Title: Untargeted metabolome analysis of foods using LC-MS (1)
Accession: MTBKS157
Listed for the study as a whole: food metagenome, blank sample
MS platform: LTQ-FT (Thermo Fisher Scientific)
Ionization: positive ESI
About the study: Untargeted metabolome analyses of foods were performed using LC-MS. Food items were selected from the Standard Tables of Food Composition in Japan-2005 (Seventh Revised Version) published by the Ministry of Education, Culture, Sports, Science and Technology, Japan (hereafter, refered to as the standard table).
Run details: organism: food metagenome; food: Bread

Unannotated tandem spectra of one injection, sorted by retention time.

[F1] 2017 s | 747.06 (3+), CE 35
HIGH (> 33 %)	835.2365
MID (8–33 %)	570.3932 707.3632 836.1089 996.3445 1973.1158
LOW (≤ 8 %)	571.4036 729.9798 735.2504 942.4429

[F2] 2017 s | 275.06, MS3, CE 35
HIGH (> 33 %)	175.0769 257.0025
MID (8–33 %)	229.0317
LOW (≤ 8 %)	100.9686 156.9254

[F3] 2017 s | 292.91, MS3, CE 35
HIGH (> 33 %)	87.1811 229.6041 275.0678
MID (8–33 %)	274.4299

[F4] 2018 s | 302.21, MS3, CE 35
HIGH (> 33 %)	212.9725
MID (8–33 %)	205.1251 284.1956
LOW (≤ 8 %)	185.0606

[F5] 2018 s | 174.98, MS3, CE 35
HIGH (> 33 %)	74.8218 100.9575 156.9510
MID (8–33 %)	56.8606 119.0318

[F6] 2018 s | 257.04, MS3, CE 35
HIGH (> 33 %)	229.0873
LOW (≤ 8 %)	156.8806

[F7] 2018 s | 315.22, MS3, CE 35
HIGH (> 33 %)	215.0407 297.2032
MID (8–33 %)	197.1002
LOW (≤ 8 %)	175.0374

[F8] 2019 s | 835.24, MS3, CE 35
HIGH (> 33 %)	778.8571 820.9911 826.1955
MID (8–33 %)	666.5219 765.0934 769.5317 779.7399 817.3006 818.0392 821.8194

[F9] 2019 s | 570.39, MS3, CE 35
HIGH (> 33 %)	358.2752 451.4456 469.3483 473.3658
MID (8–33 %)	240.1066 325.3593 341.3156 423.2134 508.4319 552.3110

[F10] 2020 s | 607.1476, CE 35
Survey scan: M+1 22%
HIGH (> 33 %)	315.1467 588.6186
MID (8–33 %)	581.5576 585.5557 592.2316 593.1998 594.3023 595.5217 596.3353 597.2396

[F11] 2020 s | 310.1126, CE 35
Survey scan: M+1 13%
HIGH (> 33 %)	275.0671
LOW (≤ 8 %)	292.8612

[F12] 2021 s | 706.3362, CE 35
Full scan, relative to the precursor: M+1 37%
HIGH (> 33 %)	302.1970 377.1967 405.2531 465.2446 688.2665
MID (8–33 %)	360.2178 536.2534 570.8004 692.3079 694.1908

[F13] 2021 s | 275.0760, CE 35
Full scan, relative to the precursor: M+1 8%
HIGH (> 33 %)	174.9581 257.0291
MID (8–33 %)	229.1051
LOW (≤ 8 %)	100.8850 157.0335 258.2630

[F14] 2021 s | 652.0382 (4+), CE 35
HIGH (> 33 %)	616.5306 721.0325 759.2851 759.9273 821.0900 821.8240 1974.2123 1993.6497 1994.9456
MID (8–33 %)	1865.8352

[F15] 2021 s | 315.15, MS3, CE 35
HIGH (> 33 %)	215.0157 297.1739
MID (8–33 %)	197.0172

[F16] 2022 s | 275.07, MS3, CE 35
HIGH (> 33 %)	175.0424 257.0988
MID (8–33 %)	229.0772
LOW (≤ 8 %)	101.0483 156.9319

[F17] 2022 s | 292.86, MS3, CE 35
HIGH (> 33 %)	274.2106 275.2707

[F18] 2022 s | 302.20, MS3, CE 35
HIGH (> 33 %)	213.0884
MID (8–33 %)	185.1287 205.0161 284.2310
LOW (≤ 8 %)	148.5927

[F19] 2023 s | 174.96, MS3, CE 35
HIGH (> 33 %)	74.9210 100.9425 156.9603
MID (8–33 %)	56.9247 118.8541

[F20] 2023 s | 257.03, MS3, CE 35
HIGH (> 33 %)	229.0457
LOW (≤ 8 %)	156.9826

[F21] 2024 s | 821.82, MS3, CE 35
HIGH (> 33 %)	721.1442
MID (8–33 %)	682.8033 773.7578 777.9660 783.2103 809.7674 810.5173
LOW (≤ 8 %)	714.7413 768.4774 795.1160

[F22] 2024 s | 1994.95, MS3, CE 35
HIGH (> 33 %)	1947.5679 1962.7400
MID (8–33 %)	1852.8643 1871.9258 1891.6802 1903.4846 1958.0432 1975.3420 1979.1548 1980.6284

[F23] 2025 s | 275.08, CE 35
HIGH (> 33 %)	175.0088 257.0044
MID (8–33 %)	229.1199
LOW (≤ 8 %)	100.9589 156.9932

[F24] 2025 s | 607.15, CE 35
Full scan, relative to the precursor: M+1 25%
HIGH (> 33 %)	315.1205 595.3229
MID (8–33 %)	570.1143 578.4268 588.4634 589.4545 593.3026 594.2960 596.2896 597.5176

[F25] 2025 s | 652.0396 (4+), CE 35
HIGH (> 33 %)	616.4031 759.0546 759.7816 821.7316 1999.9716
MID (8–33 %)	612.6534 721.0220 821.0888 1951.4078 1986.5909

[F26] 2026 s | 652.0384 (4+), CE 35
HIGH (> 33 %)	616.3035 721.2397 759.4033 821.5464
MID (8–33 %)	612.2545 840.4951 1956.3298 1983.0219 1989.1326
LOW (≤ 8 %)	1912.2131

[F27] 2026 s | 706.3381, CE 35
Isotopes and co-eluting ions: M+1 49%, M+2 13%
HIGH (> 33 %)	302.1602 405.2372 688.4786
MID (8–33 %)	377.2083 652.9229 677.0709 678.3712 686.2585 695.1223 696.8843

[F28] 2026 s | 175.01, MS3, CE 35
HIGH (> 33 %)	74.9163 100.8757 156.8837
MID (8–33 %)	118.8360
LOW (≤ 8 %)	56.8929

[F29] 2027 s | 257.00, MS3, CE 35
HIGH (> 33 %)	229.1067
LOW (≤ 8 %)	157.0136

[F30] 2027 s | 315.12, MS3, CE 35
HIGH (> 33 %)	215.0982 297.2327
LOW (≤ 8 %)	140.8487

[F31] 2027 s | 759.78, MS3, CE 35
HIGH (> 33 %)	678.9334 711.5539 721.1420 747.3073
MID (8–33 %)	641.0981 683.4758 702.4655 708.5146 714.8745 721.9512

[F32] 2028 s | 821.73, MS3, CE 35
HIGH (> 33 %)	721.0801
MID (8–33 %)	679.4627 682.9240 722.0580 777.1187 783.1419 788.9890 795.1360 809.5160
LOW (≤ 8 %)	768.1316

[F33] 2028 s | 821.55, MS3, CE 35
HIGH (> 33 %)	721.0131
MID (8–33 %)	679.3604 715.1005 721.6677 768.3067 773.7092 777.2837 782.8564 783.5149 809.8253

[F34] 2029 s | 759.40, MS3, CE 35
HIGH (> 33 %)	720.9956
MID (8–33 %)	673.8525 678.9261 679.5731 682.8232 711.4971 715.1620 721.8798
LOW (≤ 8 %)	657.9319 748.2356

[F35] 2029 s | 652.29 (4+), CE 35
HIGH (> 33 %)	721.0783 759.1490 759.8071 821.4680 1936.0320
MID (8–33 %)	612.2539 616.4345 840.5635 1900.1038 1903.8873

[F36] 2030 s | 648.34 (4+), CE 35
HIGH (> 33 %)	461.3525 519.5009 557.1442 637.7433 730.1657 835.1541 921.4909 1960.5590 1974.9398
MID (8–33 %)	1891.5297

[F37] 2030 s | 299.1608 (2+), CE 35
HIGH (> 33 %)	276.4463 290.6001 432.3056
MID (8–33 %)	120.0110 166.0580 277.2999 291.2153 433.3348 450.3535
LOW (≤ 8 %)	287.1797

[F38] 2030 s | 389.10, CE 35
HIGH (> 33 %)	289.0917
MID (8–33 %)	271.0558 371.1770
LOW (≤ 8 %)	189.0417 253.0539 290.1827 343.1849

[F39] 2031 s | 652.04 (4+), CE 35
HIGH (> 33 %)	721.1001 759.0790 759.6913 821.4682
MID (8–33 %)	612.0381 616.3333 840.4269 1884.9489 1983.6818
LOW (≤ 8 %)	1980.1886

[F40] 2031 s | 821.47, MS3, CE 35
HIGH (> 33 %)	715.3152 720.9465 721.8303 782.9276
MID (8–33 %)	645.3359 679.0516 777.1584 795.0604 809.6661 810.3952

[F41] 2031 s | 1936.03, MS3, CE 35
HIGH (> 33 %)	1762.0212 1931.0808
MID (8–33 %)	1814.3503 1816.1042 1858.2656 1918.4382 1925.1772
LOW (≤ 8 %)	1418.7842 1829.5042 1916.2056

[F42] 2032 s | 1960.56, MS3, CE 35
HIGH (> 33 %)	1944.3696
MID (8–33 %)	1887.1543 1948.1272 1956.1887
LOW (≤ 8 %)	1895.8115 1912.2529 1921.4604 1923.1394 1925.2212 1929.4929

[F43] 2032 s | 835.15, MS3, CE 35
HIGH (> 33 %)	778.4669 779.1576 821.1340
MID (8–33 %)	650.5259 665.3849 758.0806 769.8013 786.6697 812.3216 826.4131

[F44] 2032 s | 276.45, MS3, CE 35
HIGH (> 33 %)	267.8189
MID (8–33 %)	120.0245 216.7614 230.1255 253.9826
LOW (≤ 8 %)	203.6670 231.2917 250.5663 254.7904 259.1214

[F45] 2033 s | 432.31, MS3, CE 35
HIGH (> 33 %)	304.2794 404.3145 414.5482 415.3547
MID (8–33 %)	286.1509 287.1357
LOW (≤ 8 %)	288.3051 321.1319 371.3285 397.3023

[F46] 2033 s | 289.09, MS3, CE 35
HIGH (> 33 %)	189.0584 271.0636

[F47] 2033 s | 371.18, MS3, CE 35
HIGH (> 33 %)	253.0907 271.0919
MID (8–33 %)	174.8231 231.0138 272.3298 353.4245
LOW (≤ 8 %)	322.0961 343.3588 354.1041

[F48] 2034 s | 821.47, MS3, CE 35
HIGH (> 33 %)	720.9762 801.3467
MID (8–33 %)	682.7517 694.9495 741.1771 783.3137 789.6089 792.5880 809.4526
LOW (≤ 8 %)	604.2026

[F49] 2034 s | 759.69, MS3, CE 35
HIGH (> 33 %)	679.1032 720.8952
MID (8–33 %)	715.3818 721.5539
LOW (≤ 8 %)	666.9975 701.6730 714.7394 724.2946 747.0306 747.8467

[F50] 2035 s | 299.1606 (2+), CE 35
HIGH (> 33 %)	276.4899 290.7244 432.3269
MID (8–33 %)	119.9695 166.0190 277.3059 287.1658 433.3215 450.2988
LOW (≤ 8 %)	304.3109

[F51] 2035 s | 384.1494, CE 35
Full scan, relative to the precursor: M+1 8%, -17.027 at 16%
HIGH (> 33 %)	349.1328 366.3358
MID (8–33 %)	367.1213 374.8684
LOW (≤ 8 %)	302.7921 339.9932 360.3999 361.7412 369.8574 371.7418

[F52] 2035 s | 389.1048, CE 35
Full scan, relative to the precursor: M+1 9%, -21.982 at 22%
HIGH (> 33 %)	289.0740
MID (8–33 %)	271.0817 371.1371
LOW (≤ 8 %)	290.0772

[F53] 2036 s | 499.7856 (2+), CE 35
HIGH (> 33 %)	426.5780 701.4546 814.4861 815.6934
MID (8–33 %)	185.0892 407.7198 458.2159 490.7218 541.4562 851.5696

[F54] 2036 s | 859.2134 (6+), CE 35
HIGH (> 33 %)	1962.9387 1975.3541 1976.2587
MID (8–33 %)	1872.4524 1929.4230 1942.7151 1951.7898 1994.6907 1997.5662
LOW (≤ 8 %)	1019.4224

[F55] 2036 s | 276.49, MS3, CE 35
HIGH (> 33 %)	253.8307 267.7583
MID (8–33 %)	119.9836 128.7116 222.1721 230.1582 231.1850 246.8805 259.1086
LOW (≤ 8 %)	216.6759

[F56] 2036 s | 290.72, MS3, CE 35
HIGH (> 33 %)	119.9940 267.5783 276.6020 277.2868
MID (8–33 %)	103.0832 281.6566
LOW (≤ 8 %)	157.2473 200.1435 268.2835 272.9414

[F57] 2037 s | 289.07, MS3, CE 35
HIGH (> 33 %)	189.0055 271.1240
LOW (≤ 8 %)	171.2095 190.1509

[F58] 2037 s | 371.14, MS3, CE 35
HIGH (> 33 %)	253.0891 271.2179
MID (8–33 %)	174.8057 231.0748 264.4744 341.0107 343.1261 353.5931
LOW (≤ 8 %)	275.7104 327.2809

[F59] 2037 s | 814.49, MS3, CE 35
HIGH (> 33 %)	458.1407 568.5143 605.3035 639.6967 667.5363 685.3688 701.9865 796.4915 797.3437
MID (8–33 %)	597.3365

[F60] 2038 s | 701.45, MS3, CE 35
HIGH (> 33 %)	526.4598 554.4172 572.5246
MID (8–33 %)	227.3022 393.4792 458.3305 537.1926 585.0908 672.3849 684.8199

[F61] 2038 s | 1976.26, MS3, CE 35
HIGH (> 33 %)	1739.8210 1861.9688 1901.3540 1944.2605 1958.7471 1972.6067
MID (8–33 %)	1923.6819 1943.6360 1960.5237 1963.3552

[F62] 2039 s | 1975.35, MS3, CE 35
HIGH (> 33 %)	1861.7314 1951.6279
MID (8–33 %)	1885.8293 1922.3147 1922.9478 1938.4519 1957.3601 1972.8235 1973.6042
LOW (≤ 8 %)	1900.2527

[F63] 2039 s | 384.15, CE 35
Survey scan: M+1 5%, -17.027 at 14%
HIGH (> 33 %)	349.0209
MID (8–33 %)	366.8123
LOW (≤ 8 %)	330.9614 365.6677 368.9333 375.7626

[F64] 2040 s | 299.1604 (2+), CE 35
HIGH (> 33 %)	276.4115 290.6571 432.2573
MID (8–33 %)	120.0577 165.9464 277.2050 291.3086 433.3449 450.3586
LOW (≤ 8 %)	287.2075

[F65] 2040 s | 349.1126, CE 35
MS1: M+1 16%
HIGH (> 33 %)	231.0550 331.0182
MID (8–33 %)	148.9484 249.1086
LOW (≤ 8 %)	212.9223 321.1861 340.1151 340.7387

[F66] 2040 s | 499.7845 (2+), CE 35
HIGH (> 33 %)	701.5645 814.4739 815.6507
MID (8–33 %)	426.5769 458.2580 488.5061 490.6740 541.3539 562.0089 851.6822

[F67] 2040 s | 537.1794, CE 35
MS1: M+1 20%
HIGH (> 33 %)	437.2229 519.1986
MID (8–33 %)	289.1361 419.3213 438.2823 520.2448 524.6384 525.7662
LOW (≤ 8 %)	389.1788 471.2948

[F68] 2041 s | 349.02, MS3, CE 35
HIGH (> 33 %)	231.1107 331.0772
MID (8–33 %)	148.8977 175.0405 248.9415
LOW (≤ 8 %)	257.1884

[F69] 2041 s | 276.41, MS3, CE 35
HIGH (> 33 %)	230.1767 267.6891
MID (8–33 %)	82.8624 120.0295 129.0665 222.0361 229.1199 232.9802 238.2465 253.9855

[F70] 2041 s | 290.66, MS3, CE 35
HIGH (> 33 %)	119.9469 267.9555 276.5711 277.2050
MID (8–33 %)	121.0490 138.0385 166.1297 245.3728 278.2063 281.9463

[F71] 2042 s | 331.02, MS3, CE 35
HIGH (> 33 %)	231.1101 275.0677
MID (8–33 %)	175.1920 213.2146 229.1258 300.2812 303.0903
LOW (≤ 8 %)	130.4187 157.0727 313.3326

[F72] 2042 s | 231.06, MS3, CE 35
HIGH (> 33 %)	130.8995
MID (8–33 %)	113.1818 175.1689

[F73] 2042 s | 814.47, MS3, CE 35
HIGH (> 33 %)	424.0080 579.6113 639.6707 667.7017 685.3320 796.7770 797.7112
MID (8–33 %)	367.2371 422.5168 497.6509

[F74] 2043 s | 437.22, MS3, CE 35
HIGH (> 33 %)	289.2636 337.1539
MID (8–33 %)	319.3762 363.1316 420.3914
LOW (≤ 8 %)	190.1141 271.0824 290.0346 364.3609 419.4896

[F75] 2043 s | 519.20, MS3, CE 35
HIGH (> 33 %)	289.3198 401.3256 419.2172 501.6363 508.9218 509.9003
MID (8–33 %)	343.0525 420.2902 483.7049 498.8398

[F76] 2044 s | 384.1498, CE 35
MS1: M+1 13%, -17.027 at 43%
HIGH (> 33 %)	349.1214 366.2160
MID (8–33 %)	367.1015 374.7188 376.1732
LOW (≤ 8 %)	239.1321 336.8875 338.1251 364.7015 369.2034

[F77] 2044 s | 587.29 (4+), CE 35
HIGH (> 33 %)	706.7953 1947.3284 1998.0419
MID (8–33 %)	653.9731 674.6271 745.4433 1928.2506 1933.8806 1961.6550 1999.1107

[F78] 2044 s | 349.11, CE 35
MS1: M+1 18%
HIGH (> 33 %)	231.0904 330.9743
MID (8–33 %)	249.0202 277.3362 340.2648
LOW (≤ 8 %)	130.8434 148.9999 175.0490 293.0871

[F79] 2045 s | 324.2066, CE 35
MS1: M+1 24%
HIGH (> 33 %)	268.1637
LOW (≤ 8 %)	212.0446 306.1748

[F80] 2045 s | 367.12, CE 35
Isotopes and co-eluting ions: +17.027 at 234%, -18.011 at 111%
HIGH (> 33 %)	249.0789 349.1156
MID (8–33 %)	229.0605 231.1793 267.0946 275.1629 331.1151 351.8557 358.1468 359.4455

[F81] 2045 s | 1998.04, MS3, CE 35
HIGH (> 33 %)	1893.4055 1913.2786 1934.4036 1946.3152 1949.6750 1956.7874
MID (8–33 %)	1854.5901 1865.1782 1895.9841 1991.2302

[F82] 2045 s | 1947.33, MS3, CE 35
HIGH (> 33 %)	1894.9380 1905.0837
MID (8–33 %)	1888.3867 1903.9280 1921.3899 1933.4839 1935.4346 1940.1707 1942.4187
LOW (≤ 8 %)	1944.3242

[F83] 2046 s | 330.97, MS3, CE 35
HIGH (> 33 %)	230.9644 275.1259 295.4338
MID (8–33 %)	115.0377 157.0871 313.1219
LOW (≤ 8 %)	213.0480

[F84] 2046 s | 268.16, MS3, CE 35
HIGH (> 33 %)	212.0790
MID (8–33 %)	252.2231

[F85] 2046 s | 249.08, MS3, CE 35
HIGH (> 33 %)	148.8362 231.1395
MID (8–33 %)	130.8471 203.0600 208.8014

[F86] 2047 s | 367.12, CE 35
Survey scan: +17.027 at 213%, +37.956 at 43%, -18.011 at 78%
HIGH (> 33 %)	249.0603
MID (8–33 %)	266.9750 275.1743 331.1172 349.1894
LOW (≤ 8 %)	231.1729 300.0349 321.1033 344.0864 358.1425

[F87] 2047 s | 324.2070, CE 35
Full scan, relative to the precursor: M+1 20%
HIGH (> 33 %)	268.1289
LOW (≤ 8 %)	212.1288 306.2374

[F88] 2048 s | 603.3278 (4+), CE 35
HIGH (> 33 %)	570.8043 587.5358 591.8730 594.7499 685.9399 727.1281 760.6954 1991.1095 1992.2772 1999.1497

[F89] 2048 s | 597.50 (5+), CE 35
HIGH (> 33 %)	613.4993 683.1564 1968.3339
MID (8–33 %)	534.2333 608.9669 682.4630 684.1667 688.7893 721.6519 776.6461

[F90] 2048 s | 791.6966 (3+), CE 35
HIGH (> 33 %)	1925.8541 1929.2823 1950.8922 1965.6775 1973.0890 1985.8147 1988.8326 1994.1200
MID (8–33 %)	1916.3551 1932.4647

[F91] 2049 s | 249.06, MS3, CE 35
HIGH (> 33 %)	148.9465 231.0341
MID (8–33 %)	131.0199

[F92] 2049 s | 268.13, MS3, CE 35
HIGH (> 33 %)	212.0575
LOW (≤ 8 %)	252.1644

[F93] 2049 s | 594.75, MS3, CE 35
HIGH (> 33 %)	436.7551 481.4531 487.0908 566.0898
MID (8–33 %)	338.3967 402.1687 437.4941 534.7399 571.8865 577.8903

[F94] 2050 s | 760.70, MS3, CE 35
HIGH (> 33 %)	338.3047 354.2343 717.0380 722.9565 743.3293
MID (8–33 %)	225.1166 274.3173 714.2673 752.0424

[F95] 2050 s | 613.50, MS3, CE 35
HIGH (> 33 %)	604.3989
MID (8–33 %)	361.7375 368.3611 455.9100 544.0255 576.1861 600.4716 608.4424
LOW (≤ 8 %)	517.0278 537.4887

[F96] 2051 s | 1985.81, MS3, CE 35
HIGH (> 33 %)	1959.5706 1967.9192
MID (8–33 %)	1844.3408 1876.9595 1920.8372 1954.4963 1972.1143 1973.2542 1976.5916 1980.9404

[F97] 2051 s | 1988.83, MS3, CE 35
HIGH (> 33 %)	1891.8635 1929.1509 1959.7244
MID (8–33 %)	1813.5425 1897.9880 1908.5442 1952.0535 1970.0845 1972.6311 1983.8210

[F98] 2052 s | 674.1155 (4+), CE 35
HIGH (> 33 %)	652.0014 756.3243 826.3387
MID (8–33 %)	613.0591 620.0287 653.0282 812.2169 869.1069 1983.2916
LOW (≤ 8 %)	660.3273

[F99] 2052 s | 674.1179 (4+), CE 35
HIGH (> 33 %)	620.0799 652.1450 826.5117
MID (8–33 %)	613.0855 756.4547 812.1275 869.2018 1954.1750 1994.0419 1995.5267

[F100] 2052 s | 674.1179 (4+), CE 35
HIGH (> 33 %)	651.9344 756.2543 826.3744
MID (8–33 %)	612.9521 619.9080 869.0392 1956.1490 1970.7312 1975.9730 1986.6674

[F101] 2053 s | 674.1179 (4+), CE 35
HIGH (> 33 %)	620.0894 652.2057 826.3420 827.0010
MID (8–33 %)	613.2573 756.2739 757.0467 812.2330 1894.6117 1972.9017

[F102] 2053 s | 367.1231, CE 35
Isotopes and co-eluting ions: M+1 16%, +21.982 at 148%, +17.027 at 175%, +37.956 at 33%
HIGH (> 33 %)	249.0479 349.1664
MID (8–33 %)	266.8511 330.9769 358.1477
LOW (≤ 8 %)	149.0149 230.9925 275.0974 323.1027 356.7629

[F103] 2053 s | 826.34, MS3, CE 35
HIGH (> 33 %)	491.8651 643.4890 701.8314 707.6508 761.1876 787.7727 805.2110
MID (8–33 %)	773.0637 789.2422 816.7670

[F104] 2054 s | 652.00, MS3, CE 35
HIGH (> 33 %)	612.9808 620.0160
LOW (≤ 8 %)	339.0535 420.3429 428.4177 491.8900 583.6097 608.6075 613.8583 615.8514

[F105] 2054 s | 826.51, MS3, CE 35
HIGH (> 33 %)	643.4026 682.0154 754.9072 787.5187 793.4473 805.1725
MID (8–33 %)	769.8571 794.1200 798.8991 816.8146

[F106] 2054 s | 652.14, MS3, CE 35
HIGH (> 33 %)	613.1115 620.0542
MID (8–33 %)	492.0865
LOW (≤ 8 %)	420.3696 541.7653 567.3690 592.0887 608.8113 621.5908 636.2965

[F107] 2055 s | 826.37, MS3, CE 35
HIGH (> 33 %)	798.9465 805.1249
MID (8–33 %)	643.6922 682.0370 689.4557 760.9965 787.7587 793.1917 811.5463 816.8908

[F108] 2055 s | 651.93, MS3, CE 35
HIGH (> 33 %)	613.0922 619.9404
MID (8–33 %)	370.6865 541.6973 580.9515
LOW (≤ 8 %)	308.4042 492.3254 532.9584 604.2438 614.0451

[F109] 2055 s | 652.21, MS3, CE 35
HIGH (> 33 %)	613.0720 620.0383
LOW (≤ 8 %)	413.6708 487.3477 491.8771 608.5450 614.0024 615.9061 620.9549 636.3054

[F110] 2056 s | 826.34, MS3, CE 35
HIGH (> 33 %)	682.2521 787.5665 793.4684 805.2390
MID (8–33 %)	707.2940 739.5391 761.1083 788.5938 810.7661 817.3079

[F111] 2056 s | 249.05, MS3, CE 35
HIGH (> 33 %)	130.9866 149.0577 231.0208
MID (8–33 %)	112.7059

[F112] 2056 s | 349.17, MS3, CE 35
HIGH (> 33 %)	249.0592 321.4530 330.7561 331.3734
MID (8–33 %)	217.9439 231.0647 301.2603
LOW (≤ 8 %)	142.9693 265.6325 289.0516

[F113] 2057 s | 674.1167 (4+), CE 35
HIGH (> 33 %)	620.0151 652.0358 826.4352 1899.3337
MID (8–33 %)	613.0296 756.3328 812.1602 869.1058 1949.2220
LOW (≤ 8 %)	1998.2633

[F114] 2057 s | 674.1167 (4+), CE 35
HIGH (> 33 %)	651.9468 756.2551 826.2958
MID (8–33 %)	613.0038 619.9549 812.1482 868.9083 1850.3230 1940.7545 1982.7546

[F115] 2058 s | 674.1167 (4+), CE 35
HIGH (> 33 %)	652.1667 756.4442 826.5163
MID (8–33 %)	613.1495 620.0908 812.2202 1895.4332 1929.3529 1957.1234 1987.7136

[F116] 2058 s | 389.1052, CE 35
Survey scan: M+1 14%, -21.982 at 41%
HIGH (> 33 %)	289.1111
MID (8–33 %)	271.0880 371.2150
LOW (≤ 8 %)	290.1927 372.1875

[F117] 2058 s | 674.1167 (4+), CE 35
HIGH (> 33 %)	652.1552 756.5034 826.5651
MID (8–33 %)	613.1339 620.1690 812.3038 869.2623
LOW (≤ 8 %)	1799.6018 1933.5599 1989.0919

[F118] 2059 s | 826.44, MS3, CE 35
HIGH (> 33 %)	787.5686 805.1185
MID (8–33 %)	668.1374 739.4485 758.7090 769.8182 788.5164 795.6950 810.5928 816.7328
